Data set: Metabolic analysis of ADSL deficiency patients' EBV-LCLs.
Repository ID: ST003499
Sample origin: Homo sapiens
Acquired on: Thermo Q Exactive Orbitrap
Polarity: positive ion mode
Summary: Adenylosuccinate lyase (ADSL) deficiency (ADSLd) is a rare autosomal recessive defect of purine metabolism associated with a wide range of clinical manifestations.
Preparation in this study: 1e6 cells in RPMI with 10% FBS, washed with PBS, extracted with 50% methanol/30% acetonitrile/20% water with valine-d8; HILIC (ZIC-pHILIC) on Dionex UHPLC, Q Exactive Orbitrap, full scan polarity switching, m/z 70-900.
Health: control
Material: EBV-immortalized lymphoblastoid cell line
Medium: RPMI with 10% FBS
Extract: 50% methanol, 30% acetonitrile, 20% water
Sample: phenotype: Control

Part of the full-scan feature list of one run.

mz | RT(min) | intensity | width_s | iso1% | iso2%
145.105 | 4.15 | 9.0e4 | 14 | - | -
461.167 | 4.15 | 8.2e4 | 11 | - | -
325.038 | 4.17 | 3.4e5 | 28 | - | -
303.056 | 4.17 | 1.8e5 | 27 | - | -
117.102 | 4.17 | 1.0e5 | 16 | - | -
211.069 | 4.19 | 4.2e5 | 26 | - | -
174.014 | 4.19 | 3.3e5 | 29 | - | -
84.044 | 4.19 | 2.1e5 | 32 | - | -
385.101 | 4.19 | 1.9e5 | 35 | - | -
132.095 | 4.19 | 1.5e5 | 18 | - | -
732.552 | 4.19 | 9.0e4 | 20 | - | -
190.127 | 4.19 | 8.8e4 | 34 | - | -
462.097 | 4.19 | 8.6e4 | 24 | - | -
164.092 | 4.21 | 2.5e5 | 16 | - | -
245.149 | 4.21 | 1.6e5 | 24 | - | -
350.193 | 4.21 | 1.1e5 | 10 | - | -
169.134 | 4.21 | 9.4e4 | 13 | - | -
229.141 | 4.21 | 8.9e4 | 25 | - | -
370.234 | 4.23 | 6.1e5 | 18 | 27 | -
212.106 | 4.23 | 2.3e5 | 54 | - | -
217.118 | 4.23 | 2.3e5 | 54 | - | -
514.312 | 4.23 | 1.8e5 | 15 | - | -
215.040 | 4.23 | 1.3e5 | 17 | - | -
168.102 | 4.23 | 9.7e4 | 17 | - | -
327.090 | 4.23 | 9.1e4 | 14 | - | -
250.051 | 4.25 | 6.5e5 | 87 | - | -
194.118 | 4.25 | 4.1e5 | 234 | - | -
212.103 | 4.25 | 2.4e5 | 42 | - | -
98.984 | 4.25 | 2.3e5 | 6 | - | -
202.071 | 4.25 | 1.7e5 | 33 | - | -
179.049 | 4.25 | 1.7e5 | 32 | - | -
343.189 | 4.25 | 1.5e5 | 18 | - | -
225.123 | 4.25 | 1.4e5 | 30 | - | -
102.068 | 4.25 | 1.1e5 | 18 | - | -
212.109 | 4.25 | 1.1e5 | 23 | - | -
235.080 | 4.27 | 4.6e5 | 101 | - | -
445.165 | 4.27 | 2.8e5 | 56 | - | -
191.111 | 4.27 | 2.6e5 | 164 | - | -
337.177 | 4.27 | 1.2e5 | 28 | - | -
236.113 | 4.27 | 8.9e4 | 4 | - | -
204.111 | 4.29 | 3.4e5 | 23 | - | -
161.092 | 4.29 | 3.2e5 | 18 | - | -
133.099 | 4.29 | 2.9e5 | 16 | - | -
132.120 | 4.29 | 1.8e5 | 6 | - | -
132.097 | 4.31 | 4.8e5 | 15 | - | -
132.110 | 4.31 | 1.3e5 | 19 | - | -
163.079 | 4.33 | 5.2e5 | 19 | - | -
129.102 | 4.33 | 5.1e5 | 16 | - | -
74.096 | 4.33 | 4.3e5 | 289 | - | -
106.086 | 4.33 | 4.2e5 | 19 | - | -
132.117 | 4.33 | 3.2e5 | 6 | - | -
212.085 | 4.33 | 2.2e5 | 59 | - | -
176.066 | 4.33 | 2.0e5 | 15 | - | -
132.143 | 4.33 | 1.7e5 | 15 | - | -
132.060 | 4.33 | 1.5e5 | 18 | - | -
190.090 | 4.33 | 1.2e5 | 18 | - | -
100.039 | 4.33 | 9.8e4 | 30 | - | -
180.088 | 4.33 | 9.7e4 | 10 | - | -
188.958 | 4.33 | 8.8e4 | 14 | - | -
116.071 | 4.36 | 5.4e5 | 25 | - | -
132.088 | 4.36 | 1.7e5 | 20 | - | -
204.202 | 4.36 | 1.6e5 | 16 | - | -
204.091 | 4.36 | 1.6e5 | 10 | - | -
168.069 | 4.36 | 1.2e5 | 24 | - | -
401.248 | 4.36 | 1.1e5 | 11 | - | -
204.136 | 4.38 | 2.1e5 | 19 | - | -
332.005 | 4.38 | 1.4e5 | 22 | - | -
209.092 | 4.38 | 1.3e5 | 21 | - | -
204.046 | 4.38 | 1.1e5 | 13 | - | -
228.084 | 4.38 | 9.3e4 | 13 | - | -
171.149 | 4.40 | 5.6e5 | 301 | - | -
126.055 | 4.40 | 4.7e5 | 179 | - | -
145.050 | 4.40 | 3.2e5 | 18 | - | -
335.158 | 4.40 | 1.9e5 | 164 | - | -
222.170 | 4.40 | 1.1e5 | 14 | - | -
212.064 | 4.40 | 1.1e5 | 23 | - | -
200.237 | 4.40 | 9.7e4 | 9 | - | -
221.138 | 4.40 | 9.3e4 | 9 | - | -
151.087 | 4.40 | 9.2e4 | 53 | - | -
537.165 | 4.40 | 8.5e4 | 27 | - | -
130.086 | 4.42 | 6.6e5 | 34 | - | -
139.018 | 4.42 | 4.1e5 | 225 | - | -
148.060 | 4.42 | 3.9e5 | 25 | - | -
98.984 | 4.42 | 3.1e5 | 14 | - | -
192.024 | 4.42 | 2.3e5 | 28 | - | -
205.121 | 4.42 | 2.1e5 | 13 | - | -
152.071 | 4.42 | 1.8e5 | 39 | - | -
205.119 | 4.42 | 1.8e5 | 16 | - | -
106.050 | 4.42 | 1.8e5 | 25 | - | -
85.027 | 4.42 | 1.5e5 | 9 | - | -
244.079 | 4.42 | 1.5e5 | 14 | - | -
212.128 | 4.42 | 1.4e5 | 25 | - | -
105.954 | 4.42 | 1.4e5 | 23 | - | -
328.160 | 4.42 | 1.3e5 | 15 | - | -
393.286 | 4.42 | 1.3e5 | 4 | - | -
150.077 | 4.42 | 1.2e5 | 5 | - | -
358.050 | 4.42 | 1.1e5 | 18 | - | -
206.040 | 4.42 | 1.1e5 | 10 | - | -
117.091 | 4.42 | 9.6e4 | 13 | - | -
192.102 | 4.42 | 8.9e4 | 14 | - | -
